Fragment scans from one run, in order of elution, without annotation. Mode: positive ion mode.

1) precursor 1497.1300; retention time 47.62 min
       m/e  Rel. Int.
  749.6719       9999
  748.6525       7719
  747.7471       5541
  750.7435       4782
  775.7289       2646
  762.8254       2595
  776.8115       2363
  721.6705       2247
  746.7468       2174
  761.7662       1726
  751.7372       1715
  736.5936       1599
  764.6767       1562
  774.7424       1434
  722.6332       1200
 1438.2158       1159
  763.7456       1124
  789.7726        943
  720.6923        803
  735.6457        794
  932.0360        480
  723.7620        443

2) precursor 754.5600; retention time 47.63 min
       m/e  Rel. Int.
  365.2560       9999
  364.2727       7280
  613.5436       6410
  366.2614       4980
  390.2997       4704
  391.3018       3811
  736.5598       3327
  389.3220       2137
  695.5067        613
  657.5753        524
  392.2504        442
  266.2713        326
  267.2797        275
  393.2451        170
  487.2042        169
  711.5574        166
  184.0233        161
  363.4059        156
  394.2762        113
  513.4241        107
  514.3339        103
  571.5670        102

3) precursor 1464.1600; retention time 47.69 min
       m/e  Rel. Int.
  746.6111       9999
  718.5742       5214
  720.6086       4694
  744.5835       3103
  732.5884       1301
  760.6765       1070
 1405.1600        669
  901.6578        636
  758.6231        576
  734.6298        572
  927.6681        368
  929.6627        308
  745.5801        249
  719.6219        239
  903.6570        185
  747.4786        174
  842.6299        127

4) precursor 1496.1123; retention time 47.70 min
       m/e  Rel. Int.
  748.6252       9999
  749.5897       6513
  747.7017       6025
  750.6412       2890
  721.6979       2084
  746.6466       1933
  775.6924       1744
  761.7677       1615
 1437.1147       1578
  774.6345       1512
  762.7732       1466
  776.7078       1107
  720.7891        939
  932.7299        929
  763.5485        886
  722.6929        841
  736.6906        765
  760.7773        676
  931.7439        624
  773.6655        601
  930.8038        576
  789.7407        563

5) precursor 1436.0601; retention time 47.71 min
       m/e  Rel. Int.
  718.5992       9999
  732.5317       1842
  746.6840       1802
  690.5906       1664
  720.6776       1572
  901.6899        827
  716.5999        760
 1377.1404        716
  692.6123        709
  704.6268        626
  721.6787        555
  734.7437        382
  873.6948        354
  744.6912        278
  706.6427        273
  883.6278        267
  367.1017        255
  943.8483        235
  307.8546        215
  719.5350        214
  478.5047        196
  929.7780        192

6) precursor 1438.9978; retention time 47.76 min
       m/e  Rel. Int.
  720.6250       9999
  721.5962       7592
  718.5858       5829
  719.6317       5756
  732.7714       1061
  735.7443       1059
  734.6997        965
  746.6312        759
  733.7332        710
  747.7045        709
  904.7314        646
  693.6411        563
  902.7178        547
  901.7373        465
  692.5603        464
 1380.0447        429
  722.5803        422
  903.8633        398
  761.7529        323
  760.9783        284
  805.7195        192
  842.7196        182

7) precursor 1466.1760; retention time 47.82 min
       m/e  Rel. Int.
  746.5877       9999
  720.5839       9398
  760.6101       1553
  734.6094       1219
  929.6636        803
  903.6787        659
 1407.1147        615
  747.6057        608
  721.6042        420
  748.5786        263
  831.7305        164
  722.5582        161
  718.5857        140
  870.5746        121

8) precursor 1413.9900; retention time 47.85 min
       m/e  Rel. Int.
  721.5841       9999
  722.5272       6225
  692.7242       5810
  693.5654       5219
  694.6602       4148
  720.3510       3225
  724.5895       3027
  707.6608       2722
  735.5176       2342
 1267.6979       1988
  723.7850       1760
  837.3103       1621
  904.6919       1070
  708.7219       1006
 1042.6460        560
  551.3114        535

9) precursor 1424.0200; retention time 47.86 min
       m/e  Rel. Int.
  704.6376       9999
  718.5995       8300
  720.5796       7817
  721.7178       6645
  706.7155       5834
  904.7689       5693
  746.6514       5000
  903.7678       4865
  703.6473       4082
 1365.0828       2959
  748.5878       2254
  678.5859       2042
  902.7953       1276
  650.3321       1128
  889.5919       1013
  791.4888        928
  734.9269        889
  626.3937        870
 1407.0638        832
  478.2469        801
  749.7836        778
  887.7719        759

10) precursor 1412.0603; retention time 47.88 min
       m/e  Rel. Int.
  721.7238       9999
  720.6614       7109
  692.6438       5707
  693.5986       5395
  875.7085       2195
  735.5844       1496
  874.8784        892
  706.7367        798
  748.6076        796
  778.5436        677
 1240.8610        670
  733.6237        585
  723.5052        561
  734.5502        558
  552.5947        537
 1353.7220        517
  845.6489        512
 1395.8826        247
  849.8394        245

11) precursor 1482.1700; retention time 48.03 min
       m/e  Rel. Int.
  721.6138       9999
  761.5851       7094
  720.6082       6171
  722.6149       6113
  762.6948       4365
  760.5859       4213
  735.5970       2636
  747.6127       2265
  748.6345       2221
  736.6451       1960
  734.6359       1822
  746.6185       1765
 1423.0962       1384
  944.7802       1124
  775.6962       1108
  776.6752        997
  774.6111        763
  945.7557        586
  943.6871        553
  749.7349        475
  750.6361        329
  904.7828        304

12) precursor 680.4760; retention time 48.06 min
       m/e  Rel. Int.
  663.5589       9999
  624.5057       3977
  662.4662       3964
  625.6436       1050
  409.3755        923
  314.3706        855
  583.6521        757
  561.5478        752
  543.8570        609
  473.4352        508
  557.4418        504
  512.2458        480
  297.2054        422
  568.3275        415
  341.3909        308
  535.6214        305
  192.1916        288
  286.3413        261
  298.3246        211
  441.2874        208

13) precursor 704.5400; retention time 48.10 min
       m/e  Rel. Int.
  184.0725       9999
  340.2912       2676
  341.2937       1706
  339.2877       1648
  185.0761        927
  365.2627        468
  364.2593        346
  267.2861        328
  266.2826        324
  314.2760        241
  366.2647        235
  124.9993        177
   95.0852        168
   97.1009        155
  268.2902        149
  315.2785        145
  121.1006        123
  313.2729        109
  109.1004        104
  135.1158        102

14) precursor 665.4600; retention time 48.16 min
       m/e  Rel. Int.
  497.2693       9999
  496.2665       6952
  440.2045       6196
  441.2070       4958
  439.2008       1815
  384.1415       1654
  495.2629       1380
  385.1443       1161
  553.3317        911
  383.1378        621
  552.3253        363
  328.0791        142

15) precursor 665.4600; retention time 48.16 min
       m/e  Rel. Int.
  609.4095       9999
  608.4769       2153
  553.3652       1283
  552.3788        547
  610.1642        428
  607.6097        140

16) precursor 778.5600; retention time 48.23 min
       m/e  Rel. Int.
  393.2730       9999
  392.2802       8246
  390.2742       6015
  394.2587       5195
  637.5696       4409
  760.5682       4379
  386.2660       3691
  387.2756       3051
  364.2585       2800
  389.3054       2259
  385.2656       1948
  415.3055       1557
  759.6149        437
  418.2977        433
  295.2858        203
  391.3583        194
  294.2723        191
  761.3475        184
  394.8673        167
  184.0137        164
  266.2915        150
  636.7678        120

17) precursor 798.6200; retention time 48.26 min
       m/e  Rel. Int.
  184.0111       9999
  755.5233       3210
  185.0062       1824
  657.5554        882
  186.0000        447
  675.5805        282
  664.5390        268
  739.4939        238
  414.2364        205
  505.2332        116
  511.4092        112

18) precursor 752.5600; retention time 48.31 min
       m/e  Rel. Int.
  364.2595       9999
  392.2855       6469
  389.2964       4318
  734.5612       2539
  361.2580       1936
  611.5632       1824
  390.2467        917
  365.2114        399
  266.2688        295
  363.3506        238
  391.2521        197
  393.2194        195
  512.3976        143
  709.6389        139
  366.2348        126
  388.3830        106

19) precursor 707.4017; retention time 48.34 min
       m/e  Rel. Int.
  351.3228       9999
  184.0149       9296
  690.2872       6845
  321.9637       3098
  333.3185       2326
  184.9825       1489
  566.5364        612
  609.5372        399
  583.5204        250
  587.6342        247
  266.2736        235
  688.6936        227
  368.3896        191
  441.1776        151
  237.2161        147
  367.3318        134
  561.5430        126
  651.4679        125
  366.3265        121
  565.6166        104

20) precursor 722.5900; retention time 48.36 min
       m/e  Rel. Int.
  184.0724       9999
  185.0762       2479
  186.0769       1001
  214.1769        120
  156.8766        119
  674.2798        116
   99.0217        111
  256.0748        110
  199.1663        102

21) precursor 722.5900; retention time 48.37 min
       m/e  Rel. Int.
  184.0175       9999
  184.9934       3227
  185.9847       1218
  663.4502       1128
  364.2321        346
  359.3184        120

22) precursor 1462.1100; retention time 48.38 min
       m/e  Rel. Int.
  718.6160       9999
  744.5704       8940
  746.6842       4733
  758.7202       2153
  716.6588       2147
  742.6514       1471
  732.5516       1332
  720.7128       1241
  901.6864       1008
  760.7175        788
 1403.0969        720
  770.5189        719
  678.5494        406
  721.9122        406
  927.6522        401
  868.8246        377
  777.6893        356
  730.5862        355
  743.6623        355
  756.6758        335
  899.7220        309
  747.3991        306

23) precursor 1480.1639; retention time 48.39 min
       m/e  Rel. Int.
  720.6071       9999
  760.6107       6879
  746.5928       2636
  734.5981       2597
  774.6055       1538
  943.7084       1167
 1421.1497        715
  748.5693        668
  747.6028        478
  761.6323        450
  733.7313        368
  719.7316        365
  721.5936        343
  903.7480        291
  759.9637        259
  917.8259        204
  805.7587        187
  722.6438        185
  718.5880        179
  762.6205        174
  732.6224        157
  735.6312        142

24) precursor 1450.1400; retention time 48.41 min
       m/e  Rel. Int.
  746.6124       9999
  718.6591       9442
  732.6687       7865
  720.6285       5620
  704.7151       5327
  929.7279       5248
  744.7902       2649
  760.6508       2607
  747.4910       2463
  930.6881       2275
  772.5222       1802
  706.6143       1633
  730.6036       1263
  703.6633       1205
  734.6147        962
  690.7144        775
  886.6978        713
  692.7388        675
  504.3678        621
  830.7524        617
  759.7002        603
  761.7203        562

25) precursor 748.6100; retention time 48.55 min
       m/e  Rel. Int.
  184.0233       9999
  185.0168       2539
  364.2401       1238
  185.9906        999
  385.2531        444
  730.5081        252

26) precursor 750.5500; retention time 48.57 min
       m/e  Rel. Int.
  364.2261       9999
  390.2519       5454
  387.2575       4438
  392.2686       3674
  707.4955       3293
  732.5148       2776
  183.9971       2478
  609.5371       1695
  361.2541       1385
  185.0080        996
  359.2170        904
  186.0096        817
  365.2493        485
  412.3260        294
  266.2263        243
  366.3213        206
  187.0407        197
  733.2675        182
  386.3001        143
  510.3383        115
  627.6060        113
  587.6089        112

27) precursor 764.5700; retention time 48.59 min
       m/e  Rel. Int.
  378.2554       9999
  387.2739       4099
  623.5049       3952
  406.2812       3676
  184.0044       3606
  746.5483       2412
  185.0053       1010
  186.0281       1009
  359.2989        888
  579.6237        564
  404.2910        564
  392.3444        506
  379.3470        278
  280.2460        247
  186.9984        208
  624.1898        182
  705.5189        173
  609.5933        159
  361.3004        151
  524.4023        131
  373.3483        127
  510.4384        117

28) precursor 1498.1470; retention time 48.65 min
       m/e  Rel. Int.
  762.6724       9999
  735.6230       8356
  763.5760       8338
  737.7836       7941
  734.4925       7215
  764.7283       6887
  790.5771       6691
  748.6857       6040
  780.7555       5336
  732.6096       5017
  937.2004       4519
  766.6483       4112
  750.8038       3885
  774.7806       3774
  813.7062       3518
  747.6685       3380
  721.5446       3227
 1455.0463       3186
  775.8142       3173
  951.7992       2843
  760.7563       2729
  921.6062       2616

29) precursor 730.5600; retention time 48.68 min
       m/e  Rel. Int.
  184.0723       9999
  340.2909       6078
  339.2876       3803
  341.2934       3776
  391.2771       1166
  390.2742        718
  392.2808        678
  293.3015        568
  292.2985        353
   95.0850        334
   97.1007        320
  135.1160        290
  109.1006        285
  266.2541        259
  121.1008        257
  266.2815        241
  294.3039        238
  111.1161        217
  265.2517        158
  124.9991        134
  149.1317        128
  248.2449        117

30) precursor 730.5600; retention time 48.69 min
       m/e  Rel. Int.
  391.2769       9999
  392.2847       6684
  390.2976       6093
  589.5737       4282
  712.5709       2658
  340.2864       2135
  339.2879       1376
  341.2744       1308
  184.0388       1060
  561.5471        177
  713.2747        109

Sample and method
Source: Homo sapiens
MS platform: LTQ Orbitrap Velos
Preparation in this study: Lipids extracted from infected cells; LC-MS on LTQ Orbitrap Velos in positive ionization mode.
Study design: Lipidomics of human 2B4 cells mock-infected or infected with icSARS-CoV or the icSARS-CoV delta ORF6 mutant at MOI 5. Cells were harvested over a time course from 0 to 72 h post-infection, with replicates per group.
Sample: dose: MOI 5; method: lipidomics, positive ionization, LTQ Orbitrap Velos; treatment: icSARS-CoV infection; time: 72 h post-infection; strain: 2B4; material: cells
Title: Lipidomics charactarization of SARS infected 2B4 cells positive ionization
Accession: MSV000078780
